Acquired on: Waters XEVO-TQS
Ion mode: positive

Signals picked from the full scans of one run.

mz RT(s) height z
125.988 489 6.5e7 -
125.668 489 6.0e7 -
125.604 489 5.3e7 -
126.052 491 6.4e7 -
125.796 491 6.4e7 -
240.074 491 2.3e7 -
125.476 492 3.2e7 -
833.906 492 2.5e7 -
760.299 493 2.4e7 -
240.138 495 2.7e7 -
832.626 499 2.3e7 -
831.602 502 2.6e7 -
303.644 505 2.8e7 -
585.237 508 2.3e7 -
240.394 510 2.4e7 -
303.644 514 3.0e7 -
694.692 514 2.3e7 -
513.801 515 3.7e7 -
832.306 515 2.5e7 -
833.138 515 2.2e7 -
833.842 517 2.3e7 -
612.377 517 2.2e7 -
734.376 520 2.5e7 -
833.970 520 2.4e7 -
585.301 521 2.5e7 -
686.435 522 2.4e7 -
832.562 522 2.2e7 -
585.173 523 2.4e7 -
585.237 523 2.4e7 -
832.626 524 2.5e7 -
536.269 524 2.3e7 -
694.820 525 2.3e7 -
240.202 528 2.7e7 -
833.970 529 2.1e7 -
535.693 530 2.6e7 -
585.365 533 2.2e7 -
834.034 536 2.2e7 -
686.435 537 2.5e7 -
515.914 538 2.3e7 -
832.626 538 2.3e7 -
694.948 539 2.2e7 -
832.306 540 2.1e7 -
831.602 541 2.7e7 -
240.074 542 2.8e7 -
240.010 544 2.5e7 -
760.299 547 2.4e7 -
305.692 549 2.4e7 -
694.756 549 2.3e7 -
834.034 549 2.3e7 -
612.377 549 2.3e7 -
584.917 553 2.4e7 -
715.302 554 2.6e7 -
833.842 554 2.3e7 -
833.778 557 2.4e7 -
832.306 557 2.3e7 -
240.394 561 2.7e7 -
833.202 562 2.2e7 -
833.970 564 2.4e7 -
712.550 564 2.4e7 -
239.946 564 2.4e7 -
305.692 564 2.3e7 -
831.602 565 2.5e7 -
585.237 566 2.4e7 -
834.034 568 2.3e7 -
585.173 571 2.6e7 -
585.045 571 2.5e7 -
715.302 576 2.4e7 -
694.884 578 2.3e7 -
694.820 579 2.2e7 -
833.778 589 2.2e7 -
833.970 592 2.3e7 -
832.562 593 2.4e7 -
